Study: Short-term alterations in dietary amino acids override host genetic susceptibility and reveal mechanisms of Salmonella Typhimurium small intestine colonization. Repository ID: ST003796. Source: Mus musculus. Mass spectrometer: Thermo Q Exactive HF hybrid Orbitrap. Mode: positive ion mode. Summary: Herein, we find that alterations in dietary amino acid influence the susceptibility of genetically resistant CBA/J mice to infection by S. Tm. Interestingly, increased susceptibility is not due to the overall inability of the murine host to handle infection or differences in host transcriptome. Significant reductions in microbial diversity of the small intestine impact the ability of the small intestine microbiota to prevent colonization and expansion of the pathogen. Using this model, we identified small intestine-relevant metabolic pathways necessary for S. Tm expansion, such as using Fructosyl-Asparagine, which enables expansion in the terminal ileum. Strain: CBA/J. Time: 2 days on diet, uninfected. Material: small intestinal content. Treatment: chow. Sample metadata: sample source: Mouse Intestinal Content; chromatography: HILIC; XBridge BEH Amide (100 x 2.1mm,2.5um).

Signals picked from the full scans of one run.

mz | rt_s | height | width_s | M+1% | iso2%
439.142 | 549 | 2.6e6 | 7 | - | -
257.197 | 549 | 5.6e5 | 8 | - | -
372.213 | 549 | 5.1e5 | 5 | - | -
255.107 | 550 | 2.9e6 | 5 | 11 | -
598.799 | 550 | 1.6e6 | 5 | - | -
679.288 | 550 | 5.2e5 | 4 | - | -
85.029 | 550 | 4.8e5 | 7 | - | -
163.060 | 550 | 6.1e5 | 6 | - | -
290.207 | 550 | 1.3e6 | 6 | 14 | -
440.145 | 550 | 4.9e5 | 7 | - | -
591.272 | 551 | 1.5e6 | 5 | 25 | -
176.116 | 551 | 2.7e6 | 5 | 7 | -
158.092 | 551 | 1.1e6 | 3 | - | -
130.098 | 551 | 2.1e6 | 3 | 7 | 5
599.300 | 551 | 1.0e6 | 6 | 37 | -
436.191 | 551 | 6.2e5 | 5 | - | -
175.708 | 551 | 4.1e5 | 6 | - | -
292.114 | 552 | 2.3e6 | 6 | 11 | -
349.230 | 552 | 1.8e6 | 4 | 14 | -
116.071 | 552 | 1.1e6 | 5 | 6 | -
677.675 | 552 | 8.4e5 | 6 | - | -
174.533 | 552 | 4.1e5 | 6 | - | -
260.172 | 552 | 7.7e5 | 5 | 11 | -
177.123 | 552 | 7.4e5 | 6 | - | -
1015.508 | 553 | 4.8e5 | 5 | 93 | -
677.341 | 553 | 6.4e5 | 5 | - | -
319.125 | 554 | 5.5e5 | 6 | 13 | -
389.214 | 554 | 4.4e5 | 7 | 16 | -
433.204 | 554 | 1.1e6 | 6 | 19 | -
361.183 | 554 | 4.4e5 | 8 | 18 | -
311.160 | 555 | 5.0e5 | 5 | 17 | -
447.750 | 556 | 7.3e5 | 5 | 16 | -
505.176 | 556 | 4.8e5 | 5 | - | -
220.093 | 556 | 7.6e5 | 5 | - | -
558.252 | 556 | 4.8e5 | 6 | 25 | -
333.140 | 556 | 7.1e5 | 6 | - | -
618.321 | 556 | 5.7e5 | 5 | - | -
262.176 | 556 | 4.1e5 | 12 | 17 | -
228.098 | 557 | 5.5e5 | 6 | 11 | -
333.213 | 557 | 1.1e6 | 5 | - | -
276.119 | 557 | 6.3e5 | 5 | - | -
358.197 | 558 | 6.6e5 | 6 | - | -
568.284 | 558 | 1.0e6 | 5 | 29 | -
360.224 | 558 | 8.0e5 | 5 | - | -
411.224 | 558 | 4.5e5 | 6 | 23 | -
674.263 | 558 | 4.4e5 | 6 | 33 | -
786.878 | 558 | 7.9e5 | 5 | 83 | -
733.363 | 559 | 1.1e6 | 5 | 33 | -
310.115 | 559 | 7.5e5 | 5 | - | -
248.088 | 559 | 6.2e5 | 4 | 13 | -
247.104 | 559 | 1.1e6 | 4 | 10 | -
323.128 | 560 | 1.6e6 | 6 | 13 | 6
329.193 | 560 | 9.9e5 | 6 | - | -
453.209 | 560 | 4.1e5 | 5 | 19 | -
147.113 | 560 | 2.8e6 | 1 | - | -
130.086 | 560 | 1.9e6 | 1 | - | -
303.166 | 560 | 6.9e5 | 7 | 16 | -
420.163 | 560 | 5.2e5 | 6 | 16 | -
360.150 | 561 | 1.4e6 | 5 | 13 | -
827.990 | 561 | 6.6e5 | 4 | 81 | -
500.246 | 561 | 6.4e5 | 6 | 25 | -
273.119 | 561 | 9.8e5 | 5 | 10 | -
669.331 | 561 | 5.5e5 | 4 | - | -
375.151 | 561 | 4.2e5 | 7 | - | -
417.187 | 562 | 3.4e6 | 4 | 19 | -
565.767 | 562 | 6.4e5 | 6 | 63 | -
623.315 | 562 | 5.4e5 | 5 | 29 | -
234.181 | 562 | 1.8e6 | 6 | 12 | -
297.144 | 562 | 6.5e5 | 6 | 15 | -
317.193 | 563 | 9.0e5 | 6 | 18 | -
129.102 | 564 | 1.2e6 | 1 | 7 | -
651.282 | 564 | 1.9e6 | 4 | 27 | -
174.135 | 564 | 1.0e6 | 2 | - | -
148.110 | 564 | 4.8e5 | 4 | - | -
129.102 | 565 | 1.4e6 | 3 | 6 | -
258.128 | 565 | 5.6e5 | 6 | - | -
579.240 | 565 | 5.6e5 | 5 | - | -
174.135 | 565 | 1.2e6 | 2 | 8 | -
495.241 | 565 | 4.1e5 | 5 | 20 | -
398.178 | 565 | 2.8e6 | 6 | 17 | -
249.072 | 566 | 2.7e6 | 6 | 10 | -
244.166 | 566 | 3.3e6 | 18 | 13 | -
643.359 | 566 | 1.0e6 | 5 | 30 | -
496.225 | 566 | 5.0e5 | 4 | 24 | -
349.135 | 567 | 1.5e6 | 7 | 14 | -
392.130 | 567 | 4.8e5 | 5 | - | -
317.011 | 567 | 4.4e5 | 5 | - | -
350.119 | 567 | 2.7e6 | 5 | 15 | 2
378.114 | 567 | 1.7e6 | 8 | 13 | -
643.860 | 567 | 7.3e5 | 6 | - | -
771.399 | 567 | 6.6e5 | 6 | 33 | -
408.209 | 568 | 4.9e5 | 3 | 19 | -
319.125 | 568 | 7.3e5 | 6 | - | -
322.124 | 569 | 5.7e5 | 6 | - | -
301.187 | 569 | 1.1e6 | 6 | 16 | -
562.262 | 569 | 7.4e5 | 6 | 31 | -
289.151 | 569 | 5.8e5 | 6 | - | -
521.272 | 569 | 4.6e5 | 5 | - | -
403.194 | 569 | 1.7e6 | 6 | 18 | -
521.239 | 570 | 6.8e5 | 5 | - | -
281.080 | 570 | 4.3e5 | 7 | - | -
285.119 | 570 | 2.8e6 | 5 | 13 | -
281.635 | 570 | 6.4e5 | 7 | 38 | -
625.858 | 570 | 5.6e5 | 6 | 35 | -
436.167 | 570 | 4.2e5 | 5 | - | -
299.135 | 570 | 1.3e6 | 4 | - | -
116.071 | 570 | 1.1e6 | 7 | - | -
365.105 | 570 | 5.0e5 | 4 | - | -
374.215 | 570 | 7.7e5 | 5 | 16 | -
156.077 | 571 | 2.7e6 | 2 | - | -
465.209 | 571 | 2.4e6 | 8 | 24 | -
133.097 | 571 | 1.2e6 | 6 | 6 | -
461.272 | 571 | 5.6e5 | 5 | - | -
692.299 | 571 | 4.8e5 | 5 | 72 | -
766.272 | 571 | 7.3e5 | 5 | - | -
298.151 | 571 | 5.8e5 | 4 | - | -
320.182 | 571 | 4.1e5 | 18 | - | -
97.029 | 571 | 2.0e6 | 1 | - | -
557.293 | 571 | 1.4e6 | 5 | 58 | -
391.146 | 571 | 1.1e6 | 7 | 16 | -
163.060 | 571 | 3.4e6 | 2 | - | -
417.217 | 572 | 6.7e5 | 5 | - | -
387.162 | 572 | 5.1e5 | 4 | - | -
472.244 | 572 | 4.5e5 | 5 | 53 | -
203.103 | 572 | 3.5e6 | 5 | 10 | -
145.050 | 572 | 2.2e6 | 2 | - | -
317.193 | 572 | 5.3e5 | 5 | - | -
203.066 | 572 | 5.2e5 | 4 | - | -
147.113 | 572 | 3.1e6 | 2 | - | -
222.656 | 572 | 6.4e5 | 4 | 26 | -
91.039 | 572 | 5.6e5 | 2 | - | -
193.615 | 572 | 4.1e5 | 2 | - | -
475.288 | 573 | 5.8e5 | 5 | - | -
219.153 | 573 | 5.0e5 | 5 | - | -
390.162 | 573 | 5.0e5 | 10 | - | -
905.510 | 573 | 4.1e5 | 6 | - | -
416.214 | 573 | 3.6e6 | 7 | - | -
156.077 | 573 | 2.5e6 | 3 | - | -
81.034 | 573 | 4.1e5 | 5 | - | -
725.246 | 573 | 2.3e6 | 5 | 29 | 10
127.039 | 574 | 3.2e6 | 3 | 8 | -
487.166 | 574 | 2.3e6 | 5 | 19 | -
193.113 | 574 | 2.0e6 | 3 | - | -
130.549 | 574 | 1.6e6 | 6 | - | -
726.266 | 574 | 1.4e6 | 9 | 32 | 10
109.028 | 574 | 1.0e6 | 6 | 10 | -
685.240 | 574 | 8.6e5 | 4 | 27 | -
91.039 | 574 | 7.5e5 | 3 | - | -
99.044 | 574 | 6.0e5 | 5 | - | -
525.239 | 574 | 5.8e5 | 6 | - | -
356.156 | 574 | 2.2e6 | 5 | 14 | -
385.219 | 574 | 1.8e6 | 7 | 18 | -
333.140 | 574 | 1.5e6 | 5 | - | -
307.102 | 574 | 1.0e6 | 5 | 13 | -
204.087 | 574 | 9.3e5 | 6 | - | -
130.550 | 574 | 8.4e5 | 5 | - | -
519.193 | 574 | 6.3e5 | 6 | - | -
838.391 | 574 | 6.2e5 | 5 | - | -
667.229 | 574 | 5.3e5 | 4 | - | -
114.039 | 574 | 4.9e5 | 4 | - | -
307.150 | 574 | 4.8e5 | 3 | - | -
145.050 | 574 | 3.1e6 | 2 | - | -
342.139 | 574 | 1.5e6 | 8 | 17 | -
289.092 | 574 | 9.8e5 | 5 | - | -
181.071 | 574 | 5.3e5 | 4 | - | -
445.198 | 574 | 4.1e5 | 4 | 51 | -
549.214 | 574 | 8.1e5 | 8 | - | -
275.124 | 574 | 6.7e5 | 5 | 20 | -
404.214 | 574 | 5.3e5 | 8 | - | -
837.889 | 575 | 7.2e5 | 5 | - | -
248.088 | 575 | 4.3e5 | 5 | - | -
340.161 | 576 | 6.4e5 | 8 | 16 | 14
431.236 | 576 | 5.5e5 | 9 | 18 | -
545.220 | 576 | 4.5e5 | 5 | 35 | -
452.176 | 576 | 7.9e5 | 5 | - | -
146.129 | 576 | 7.3e5 | 5 | - | -
510.745 | 576 | 7.3e5 | 5 | - | -
91.039 | 576 | 5.3e5 | 2 | - | -
341.157 | 577 | 2.6e6 | 5 | 15 | -
458.199 | 577 | 1.3e6 | 5 | 19 | 10
278.098 | 577 | 8.2e5 | 6 | 13 | -
376.232 | 577 | 5.9e5 | 4 | 46 | -
521.211 | 577 | 4.6e5 | 5 | - | -
510.244 | 577 | 1.1e6 | 6 | - | -
492.194 | 577 | 6.8e5 | 4 | - | -
434.152 | 577 | 6.6e5 | 6 | - | -
260.053 | 577 | 7.7e5 | 4 | - | -
365.182 | 577 | 1.2e6 | 5 | 21 | -
358.197 | 577 | 8.1e5 | 5 | 15 | -
345.213 | 578 | 1.3e6 | 7 | - | -
455.225 | 578 | 5.4e5 | 6 | 21 | -
520.188 | 578 | 4.4e5 | 8 | - | -
448.167 | 578 | 4.3e5 | 7 | - | -
303.178 | 578 | 1.5e6 | 5 | 12 | -
513.309 | 578 | 6.7e5 | 5 | - | -
359.192 | 578 | 6.2e5 | 11 | 15 | -
503.293 | 578 | 4.4e5 | 4 | - | -
274.140 | 579 | 2.6e6 | 17 | - | -
333.213 | 579 | 1.5e6 | 4 | 14 | -
275.160 | 579 | 6.0e5 | 5 | - | -
579.240 | 579 | 6.9e5 | 4 | 26 | -
224.176 | 580 | 6.8e5 | 6 | 13 | -
513.811 | 580 | 5.2e5 | 4 | - | -
257.124 | 580 | 1.8e6 | 5 | 11 | -
752.873 | 580 | 4.4e5 | 8 | 37 | -
359.156 | 581 | 4.6e5 | 6 | - | -
319.125 | 581 | 1.6e6 | 6 | - | -
835.892 | 581 | 1.5e6 | 5 | 83 | -
562.283 | 581 | 6.7e5 | 4 | - | -
347.193 | 581 | 5.9e5 | 6 | - | -
982.826 | 581 | 5.1e5 | 6 | 15 | -
226.082 | 581 | 4.7e5 | 8 | - | -
677.815 | 581 | 4.5e5 | 6 | - | -
267.156 | 582 | 1.3e6 | 6 | - | -
331.198 | 582 | 1.1e6 | 6 | - | -
219.134 | 582 | 2.5e6 | 5 | 10 | -
415.224 | 583 | 1.3e6 | 5 | 36 | -
346.209 | 583 | 1.1e6 | 5 | 15 | -
377.130 | 584 | 1.5e6 | 6 | 14 | -
505.757 | 585 | 5.8e5 | 5 | 56 | -
397.256 | 585 | 6.2e5 | 6 | 21 | -
314.171 | 585 | 1.1e6 | 5 | - | -
358.161 | 586 | 2.2e6 | 5 | 15 | -
735.329 | 586 | 6.4e5 | 6 | 76 | -
243.109 | 586 | 2.9e6 | 5 | 11 | -
344.182 | 586 | 1.0e6 | 5 | 18 | -
260.155 | 586 | 4.9e5 | 13 | - | -
358.208 | 587 | 2.3e6 | 7 | 16 | -
304.187 | 587 | 8.8e5 | 6 | 16 | -
522.814 | 587 | 3.7e6 | 5 | 54 | -
213.098 | 588 | 2.3e6 | 5 | 10 | -
430.217 | 588 | 5.3e5 | 4 | 38 | -
520.796 | 588 | 4.2e5 | 5 | 54 | -
304.162 | 588 | 2.9e6 | 6 | - | -
448.240 | 588 | 1.2e6 | 5 | 20 | -
726.266 | 588 | 8.8e5 | 5 | 30 | 10
271.104 | 588 | 6.4e5 | 5 | - | -
349.135 | 588 | 9.6e5 | 11 | 15 | -
399.145 | 588 | 8.3e5 | 6 | 17 | -
359.204 | 589 | 7.4e5 | 9 | 15 | -
275.171 | 589 | 5.6e5 | 10 | - | -
367.172 | 589 | 5.2e5 | 24 | - | -
456.743 | 589 | 5.3e5 | 4 | - | -
388.171 | 590 | 7.2e5 | 6 | 20 | -
324.086 | 590 | 5.8e5 | 6 | 10 | -
285.119 | 590 | 1.4e6 | 5 | 13 | -
249.145 | 591 | 6.3e5 | 5 | 14 | -
347.193 | 591 | 7.0e5 | 6 | - | -
308.109 | 592 | 6.1e5 | 5 | 13 | -
270.120 | 593 | 3.7e6 | 2 | - | -
689.211 | 594 | 1.7e6 | 7 | 26 | 7
337.203 | 594 | 5.3e5 | 6 | 32 | -
406.157 | 594 | 4.5e5 | 7 | 16 | -
386.167 | 594 | 9.4e5 | 11 | 16 | -
833.971 | 594 | 4.6e5 | 7 | 53 | -
74.096 | 595 | 3.2e6 | 40 | - | -
314.146 | 595 | 2.1e6 | 7 | 14 | -
293.182 | 595 | 8.3e5 | 16 | - | -
399.187 | 595 | 4.5e5 | 5 | 18 | -
277.140 | 596 | 7.7e5 | 6 | 13 | -
833.470 | 596 | 5.4e5 | 7 | - | -
305.109 | 596 | 5.0e5 | 5 | 13 | -
277.151 | 596 | 6.8e5 | 5 | 12 | -
531.252 | 597 | 4.2e5 | 5 | - | -
333.177 | 597 | 1.6e6 | 6 | 14 | -
344.182 | 597 | 1.2e6 | 5 | - | -
365.105 | 597 | 2.3e6 | 6 | 13 | 3
535.293 | 597 | 1.7e6 | 5 | 55 | -
545.279 | 597 | 6.4e5 | 6 | - | -
181.071 | 598 | 6.1e5 | 5 | - | -
376.146 | 598 | 1.2e6 | 7 | 16 | -
460.240 | 598 | 9.3e5 | 7 | - | -
431.730 | 598 | 5.2e5 | 7 | 50 | -
707.222 | 598 | 6.0e5 | 4 | 28 | 9
385.183 | 599 | 1.3e6 | 5 | 16 | -
163.060 | 599 | 8.1e5 | 5 | - | -
304.150 | 599 | 2.3e6 | 6 | 13 | -
243.109 | 599 | 2.3e6 | 5 | 10 | -
318.130 | 599 | 1.4e6 | 19 | - | -
205.118 | 599 | 1.3e6 | 1 | - | -
266.179 | 599 | 6.5e5 | 13 | - | -
472.166 | 599 | 6.2e5 | 6 | 19 | -
362.130 | 599 | 4.2e5 | 6 | - | -
475.259 | 600 | 7.6e5 | 4 | 47 | -
404.214 | 600 | 6.9e5 | 10 | - | -
683.897 | 600 | 4.7e5 | 5 | 14 | -
338.175 | 600 | 7.5e5 | 13 | 13 | -
81.034 | 600 | 6.3e5 | 6 | - | -
109.028 | 600 | 4.3e5 | 6 | - | -
484.215 | 601 | 4.1e5 | 4 | 21 | -
683.396 | 601 | 6.5e5 | 5 | 31 | -
195.086 | 601 | 8.9e5 | 5 | 11 | -
405.198 | 601 | 4.8e5 | 5 | 20 | -
205.118 | 601 | 3.2e6 | 4 | 9 | -
357.139 | 601 | 7.0e5 | 5 | 17 | -
541.174 | 602 | 1.5e6 | 5 | 19 | 6
371.167 | 602 | 4.3e5 | 9 | - | -
305.182 | 602 | 1.1e6 | 6 | 13 | -
303.178 | 602 | 7.3e5 | 4 | 13 | -
617.327 | 602 | 4.5e5 | 6 | 66 | -
271.104 | 603 | 2.9e6 | 7 | - | -
290.165 | 603 | 4.2e5 | 5 | - | -
361.208 | 603 | 6.4e5 | 7 | 20 | -
419.245 | 603 | 6.4e5 | 5 | 41 | -
390.198 | 603 | 6.9e5 | 11 | 17 | -
377.203 | 603 | 4.9e5 | 9 | 19 | 11
251.160 | 604 | 3.0e6 | 9 | - | -
332.193 | 604 | 5.4e5 | 6 | 21 | -
261.156 | 604 | 1.8e6 | 2 | - | -
388.292 | 605 | 4.1e5 | 5 | - | -
359.229 | 605 | 1.4e6 | 7 | - | -
360.199 | 605 | 1.2e6 | 5 | 14 | -
363.115 | 606 | 5.0e5 | 6 | 17 | -
387.162 | 606 | 6.9e5 | 7 | 17 | 8
805.389 | 606 | 4.2e5 | 9 | - | -
335.120 | 607 | 4.2e5 | 6 | 15 | -
449.239 | 607 | 4.8e5 | 9 | - | -
689.211 | 607 | 3.2e6 | 5 | 27 | 7
344.145 | 607 | 9.0e5 | 5 | 16 | -
676.326 | 607 | 6.8e5 | 5 | 29 | -
543.271 | 608 | 1.0e6 | 5 | 51 | -
291.155 | 609 | 2.0e6 | 8 | - | -
252.164 | 609 | 5.0e5 | 17 | - | -
838.405 | 610 | 9.5e5 | 5 | 83 | -
347.167 | 610 | 9.2e5 | 6 | 15 | -
273.145 | 610 | 8.0e5 | 8 | 12 | -
319.172 | 610 | 5.0e5 | 5 | 14 | -
474.257 | 610 | 9.9e5 | 7 | 46 | -
372.151 | 610 | 6.6e5 | 9 | 16 | -
300.130 | 610 | 4.7e5 | 8 | 12 | -
359.156 | 610 | 5.9e5 | 6 | 18 | -
224.176 | 610 | 9.7e5 | 11 | 13 | -
375.199 | 611 | 4.6e5 | 6 | 15 | -
362.131 | 613 | 8.3e5 | 5 | 16 | -
332.193 | 613 | 7.2e5 | 5 | 15 | -
314.135 | 613 | 9.8e5 | 4 | 15 | -
243.182 | 614 | 4.2e5 | 11 | - | -
118.086 | 614 | 7.8e5 | 151 | - | -
328.125 | 615 | 1.3e6 | 3 | 13 | -
363.187 | 615 | 6.6e5 | 6 | 14 | -
279.677 | 615 | 5.6e5 | 4 | 25 | -
406.219 | 615 | 2.4e6 | 7 | 18 | -
319.161 | 615 | 2.3e6 | 3 | 13 | -
391.194 | 615 | 6.4e5 | 3 | 16 | -
447.220 | 615 | 5.8e5 | 2 | 16 | -
411.246 | 615 | 4.6e5 | 2 | 21 | -
390.209 | 615 | 4.2e5 | 2 | 16 | 10
110.009 | 616 | 3.4e6 | 1 | - | -
128.019 | 616 | 3.3e6 | 1 | - | -
153.033 | 616 | 2.6e6 | 1 | - | -
74.096 | 616 | 2.5e6 | 2 | - | -
155.030 | 616 | 1.8e6 | 1 | - | -
572.242 | 617 | 1.7e6 | 5 | - | -
73.532 | 617 | 1.1e6 | 1 | - | -
94.045 | 617 | 1.9e6 | 2 | - | -
94.045 | 618 | 2.5e6 | 1 | - | -
130.017 | 618 | 1.6e6 | 2 | - | -
83.536 | 618 | 7.3e5 | 2 | - | -
73.532 | 619 | 2.8e6 | 3 | - | -
165.051 | 619 | 4.1e5 | 10 | 17 | -
129.021 | 619 | 1.5e6 | 1 | - | -
269.948 | 619 | 5.9e5 | 7 | - | -
150.051 | 619 | 4.8e5 | 9 | - | -
94.045 | 620 | 2.2e6 | 1 | - | -
146.030 | 620 | 9.3e5 | 15 | - | -
224.992 | 620 | 5.9e5 | 7 | - | -
341.964 | 620 | 5.1e5 | 7 | - | -
200.973 | 620 | 1.1e6 | 7 | - | -
498.905 | 620 | 6.9e5 | 6 | - | -
582.894 | 620 | 4.8e5 | 5 | - | -
183.963 | 620 | 4.5e5 | 8 | - | -
227.984 | 620 | 4.5e5 | 7 | 17 | -
268.948 | 620 | 1.7e6 | 7 | - | -
156.031 | 620 | 1.3e6 | 9 | - | -
269.010 | 620 | 8.8e5 | 7 | - | -
380.993 | 620 | 8.5e5 | 7 | - | -
164.067 | 620 | 5.1e5 | 8 | - | -
612.886 | 620 | 4.6e5 | 6 | - | -
187.056 | 620 | 4.3e5 | 9 | - | -
243.997 | 620 | 2.4e6 | 8 | 4 | -
243.000 | 620 | 2.1e6 | 7 | - | -
378.996 | 620 | 2.0e6 | 7 | - | -
309.974 | 620 | 1.9e6 | 7 | - | -
283.026 | 620 | 1.6e6 | 7 | 24 | -
425.952 | 620 | 1.5e6 | 6 | 40 | 24
357.977 | 620 | 1.1e6 | 6 | 29 | -
83.536 | 620 | 8.6e5 | 2 | - | -
311.972 | 620 | 7.6e5 | 6 | 23 | 26
497.909 | 620 | 7.4e5 | 6 | - | -
286.958 | 620 | 6.2e5 | 7 | - | -
226.987 | 620 | 5.8e5 | 7 | - | -
610.889 | 620 | 4.4e5 | 6 | - | -
173.041 | 620 | 4.3e5 | 9 | - | -
260.010 | 620 | 4.3e5 | 7 | - | -
423.954 | 621 | 2.8e6 | 6 | - | -
182.962 | 621 | 2.1e6 | 4 | - | -
382.928 | 621 | 9.4e5 | 6 | - | -
314.953 | 621 | 8.7e5 | 7 | 35 | 41
270.945 | 621 | 7.0e5 | 7 | 28 | 19
95.044 | 621 | 6.4e5 | 7 | - | -
